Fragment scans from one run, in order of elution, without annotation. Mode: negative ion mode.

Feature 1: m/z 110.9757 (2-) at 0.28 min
m/z (Th), Relative
79.9571, 92
80.9649, 9
95.9522, 23
110.9758, 999

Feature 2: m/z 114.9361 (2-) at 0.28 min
m/z (Th), Relative
71.0498, 16
97.9313, 147
114.9344, 999

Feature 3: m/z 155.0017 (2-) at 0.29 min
m/z (Th), Relative
51.5432, 585
52.3216, 495
59.0157, 638
59.6017, 455
59.8095, 509
66.5052, 582
67.5653, 575
69.7394, 521
71.3416, 595
73.0290, 999
85.0041, 589
95.0380, 609
104.0280, 559
120.8454, 657
122.6830, 637
144.6378, 608
164.7029, 679

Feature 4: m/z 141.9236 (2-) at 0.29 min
m/z (Th), Relative
59.0133, 411
59.6108, 24
60.0166, 466
62.9966, 22
65.9644, 22
66.4462, 23
75.8531, 25
76.3698, 24
82.2649, 27
83.5462, 25
84.8683, 23
85.3501, 24
90.2416, 24
91.4690, 25
99.9257, 999
103.9280, 26
109.9339, 764
110.1595, 27
116.0744, 26
119.0570, 26
141.9237, 359
160.5486, 29
161.7445, 25

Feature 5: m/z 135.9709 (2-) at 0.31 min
m/z (Th), Relative
71.5209, 10
73.0321, 9
80.9649, 84
91.6342, 23
99.3369, 10
99.4472, 11
105.9605, 21
108.1979, 11
109.9420, 173
111.9111, 11
135.9710, 999
140.5054, 12

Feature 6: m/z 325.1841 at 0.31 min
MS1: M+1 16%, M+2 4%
m/z (Th), Relative
183.0121, 28
325.1844, 999

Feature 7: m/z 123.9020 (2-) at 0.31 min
m/z (Th), Relative
51.2017, 6
55.9946, 7
64.3020, 6
68.0480, 7
68.9546, 7
75.9953, 8
76.1983, 8
79.9571, 58
82.2198, 8
85.1817, 7
90.5427, 7
108.3824, 8
123.9020, 999
132.4512, 8

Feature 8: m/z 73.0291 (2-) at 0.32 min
m/z (Th), Relative
51.4215, 22
57.0508, 20
58.8153, 24
59.4293, 25
64.8802, 21
66.8846, 25
68.6587, 23
73.0291, 999
87.7449, 29

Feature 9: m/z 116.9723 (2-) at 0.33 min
m/z (Th), Relative
99.9258, 999

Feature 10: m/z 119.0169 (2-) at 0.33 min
m/z (Th), Relative
76.9697, 217
91.7528, 14
94.9805, 98
101.9241, 242
101.9300, 66
106.1766, 14
117.0017, 22
119.0170, 999
135.9153, 14
137.0278, 19
138.7479, 13

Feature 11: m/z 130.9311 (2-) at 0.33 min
m/z (Th), Relative
50.5229, 12
51.9627, 14
53.8867, 14
82.7016, 18
83.0109, 17
83.4033, 21
99.2455, 16
111.7667, 18
120.6078, 16
130.9312, 999

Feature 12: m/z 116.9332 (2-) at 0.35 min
m/z (Th), Relative
99.9258, 999

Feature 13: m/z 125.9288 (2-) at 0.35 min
m/z (Th), Relative
50.3168, 12
51.7350, 16
63.0403, 15
71.2816, 14
80.6594, 14
90.0117, 17
96.4739, 17
114.2944, 18
125.9288, 999
129.1755, 19
131.5647, 16

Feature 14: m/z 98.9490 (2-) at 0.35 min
m/z (Th), Relative
50.2537, 5
55.6564, 6
56.0699, 6
57.3686, 6
63.5304, 7
64.1967, 6
65.5138, 7
69.6924, 7
79.4676, 8
82.9540, 9
91.2399, 8
98.9490, 999
103.0915, 7
105.9521, 7
117.4200, 8

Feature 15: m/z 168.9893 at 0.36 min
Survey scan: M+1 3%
m/z (Th), Relative
82.9513, 52
87.1135, 59
91.0098, 59
108.8988, 70
150.9888, 86
151.1053, 68
168.9895, 999

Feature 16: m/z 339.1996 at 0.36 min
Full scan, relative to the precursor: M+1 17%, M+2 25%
m/z (Th), Relative
58.9380, 6
71.0618, 7
183.0124, 41
238.7419, 9
262.2040, 11
304.0351, 11
339.2000, 999

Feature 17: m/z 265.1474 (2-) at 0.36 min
m/z (Th), Relative
59.0132, 884
85.0293, 66
96.9600, 332
106.4357, 19
118.9283, 21
168.0920, 20
239.8974, 19
243.8282, 19
245.6909, 21
265.1477, 999
284.9168, 18

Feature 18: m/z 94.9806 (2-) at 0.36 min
m/z (Th), Relative
51.7021, 14
51.8997, 15
53.3436, 14
53.6478, 14
60.9143, 18
64.9712, 17
67.0297, 28
67.1884, 18
69.3066, 17
76.9696, 387
79.9570, 202
83.6927, 17
90.0652, 18
94.9807, 999
99.1057, 21

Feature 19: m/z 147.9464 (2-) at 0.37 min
m/z (Th), Relative
103.9567, 999
147.9467, 37

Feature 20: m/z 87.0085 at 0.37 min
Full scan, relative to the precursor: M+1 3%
m/z (Th), Relative
65.0717, 301
84.0154, 333
87.0085, 999

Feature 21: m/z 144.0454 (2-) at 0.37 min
m/z (Th), Relative
52.6923, 16
53.1972, 18
54.0023, 14
59.2640, 18
61.9878, 259
62.3356, 17
69.3580, 18
70.8648, 18
74.7177, 18
75.0500, 16
80.3043, 18
82.8635, 17
86.8604, 17
88.5586, 16
93.6916, 23
102.3021, 19
104.9699, 20
117.6385, 25
117.9346, 18
125.3030, 26
144.0455, 999
147.3366, 22

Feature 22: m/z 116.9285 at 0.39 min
m/z (Th), Relative
99.9258, 102
116.9285, 999

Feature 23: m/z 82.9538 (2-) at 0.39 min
m/z (Th), Relative
66.9587, 41
82.9539, 999

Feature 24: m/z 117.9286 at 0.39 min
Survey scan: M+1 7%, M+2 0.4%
m/z (Th), Relative
100.9259, 106
117.9287, 999

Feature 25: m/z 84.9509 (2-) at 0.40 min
m/z (Th), Relative
68.9558, 34
84.9509, 999

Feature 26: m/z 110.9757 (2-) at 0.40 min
m/z (Th), Relative
79.9570, 85
80.9648, 18
95.9521, 24
110.9757, 999

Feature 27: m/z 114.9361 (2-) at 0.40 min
m/z (Th), Relative
71.0133, 6
71.0499, 6
97.9313, 128
114.9342, 670
114.9361, 999

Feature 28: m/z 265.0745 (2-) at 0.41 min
m/z (Th), Relative
59.0133, 999
85.0292, 41
96.9601, 429
211.4888, 23

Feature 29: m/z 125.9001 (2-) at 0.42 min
m/z (Th), Relative
50.0514, 8
54.3829, 9
61.3734, 8
68.1917, 9
86.0696, 9
86.0964, 9
91.3390, 9
94.4258, 9
96.3447, 9
119.6902, 9
124.1642, 9
124.2752, 10
125.8998, 999
134.7283, 10

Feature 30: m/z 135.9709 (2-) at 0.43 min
m/z (Th), Relative
50.0383, 8
51.9093, 7
53.7725, 6
56.7215, 7
63.7675, 7
67.2922, 9
75.1241, 7
80.9648, 60
86.7758, 8
105.9605, 17
109.9420, 171
111.8650, 8
111.9784, 7
112.4176, 9
135.9710, 999

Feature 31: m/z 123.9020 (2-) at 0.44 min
m/z (Th), Relative
53.3459, 5
58.0943, 6
65.3681, 5
66.0898, 6
72.6635, 6
79.9570, 30
82.7871, 6
92.4850, 6
95.3957, 6
105.1800, 6
121.1607, 6
123.9020, 999

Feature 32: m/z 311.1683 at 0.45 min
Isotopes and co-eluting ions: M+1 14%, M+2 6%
m/z (Th), Relative
152.1466, 10
183.0121, 21
311.1686, 999

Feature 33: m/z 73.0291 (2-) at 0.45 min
m/z (Th), Relative
69.0117, 30
70.2147, 32
73.0291, 999
85.3878, 32
89.1730, 40
89.7039, 34

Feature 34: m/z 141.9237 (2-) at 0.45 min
m/z (Th), Relative
54.5155, 21
59.0132, 236
60.0166, 144
68.5997, 24
69.4135, 24
72.3886, 25
74.6679, 24
99.9257, 999
109.9339, 599
115.0662, 26
127.1103, 31
141.9239, 300
157.0926, 30

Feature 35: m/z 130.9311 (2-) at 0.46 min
m/z (Th), Relative
50.6287, 15
53.0012, 19
53.5278, 16
55.1729, 19
59.4038, 20
63.0994, 16
64.3388, 15
65.0575, 17
87.0449, 46
97.1700, 19
102.0897, 17
102.2391, 18
104.7094, 17
125.7124, 20
130.9312, 999
134.7642, 18

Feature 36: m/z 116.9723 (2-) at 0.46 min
m/z (Th), Relative
99.9257, 999

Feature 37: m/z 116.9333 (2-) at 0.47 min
m/z (Th), Relative
99.9258, 999

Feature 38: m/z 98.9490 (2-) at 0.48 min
m/z (Th), Relative
51.1444, 7
63.0985, 8
64.8420, 7
98.9490, 999
100.6681, 10
104.4829, 8
119.9499, 8

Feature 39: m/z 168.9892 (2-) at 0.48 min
m/z (Th), Relative
52.1787, 53
56.5366, 56
60.5254, 57
61.0105, 57
62.4394, 64
62.5108, 57
64.9817, 61
66.4075, 55
78.1100, 65
85.3658, 54
90.1949, 62
94.0242, 63
127.0656, 73
152.1432, 77
158.6381, 70
161.5146, 73
168.9893, 999

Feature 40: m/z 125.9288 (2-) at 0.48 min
m/z (Th), Relative
53.3951, 12
56.2469, 13
59.1487, 13
59.6119, 13
63.0606, 15
69.9382, 14
70.2493, 15
74.1114, 14
76.2457, 16
92.0628, 15
99.6905, 16
107.5232, 17
125.9289, 999
140.9819, 16

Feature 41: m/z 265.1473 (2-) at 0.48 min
m/z (Th), Relative
54.3503, 13
56.1097, 11
59.0133, 570
73.2371, 15
73.6129, 12
85.0292, 31
96.9600, 322
151.0575, 15
179.7661, 16
188.1492, 16
216.2089, 18
258.7612, 17
265.1477, 999

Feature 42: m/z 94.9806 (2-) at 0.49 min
m/z (Th), Relative
60.3944, 13
67.0297, 32
68.8298, 14
76.9697, 282
79.8774, 14
79.9570, 195
94.9807, 999
97.6039, 18
104.2379, 19

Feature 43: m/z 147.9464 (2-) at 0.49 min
m/z (Th), Relative
103.9567, 999
147.9467, 79

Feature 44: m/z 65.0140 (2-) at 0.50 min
m/z (Th), Relative
52.7218, 5
57.9896, 5
60.2121, 6
61.8010, 6
65.0140, 999
77.7111, 6

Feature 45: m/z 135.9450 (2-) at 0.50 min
m/z (Th), Relative
54.3803, 37
54.6660, 42
54.9137, 37
61.9342, 38
64.4317, 39
66.0733, 38
66.9313, 44
71.8753, 45
76.6959, 48
77.6601, 46
80.9649, 278
82.1966, 45
86.7399, 48
109.9420, 862
135.9451, 999
142.1656, 46
149.3545, 46
152.1267, 49
152.6110, 58

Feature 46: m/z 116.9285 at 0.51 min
m/z (Th), Relative
99.9257, 101
116.9285, 999

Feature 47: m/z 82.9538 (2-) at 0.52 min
m/z (Th), Relative
66.9587, 39
82.9539, 999

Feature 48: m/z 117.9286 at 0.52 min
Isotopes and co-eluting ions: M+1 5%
m/z (Th), Relative
100.9259, 91
117.9287, 999

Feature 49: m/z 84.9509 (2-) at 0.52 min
m/z (Th), Relative
68.9558, 33
84.9509, 999

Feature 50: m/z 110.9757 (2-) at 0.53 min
m/z (Th), Relative
79.9570, 103
80.9649, 21
95.9521, 20
110.9757, 999

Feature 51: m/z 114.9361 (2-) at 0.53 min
m/z (Th), Relative
71.0498, 5
97.9313, 110
114.9360, 999

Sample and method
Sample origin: Mus musculus
MS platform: Thermo Exactive Plus Orbitrap
Sample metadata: method: HILIC, negative mode; material: bone marrow-derived macrophages; treatment: cystine starvation plus LPS; genotype: wild type; time: 9 h; chromatography: HILIC; XBridge BEH Amide (150 x 2.1mm, 2.5um)
Dataset: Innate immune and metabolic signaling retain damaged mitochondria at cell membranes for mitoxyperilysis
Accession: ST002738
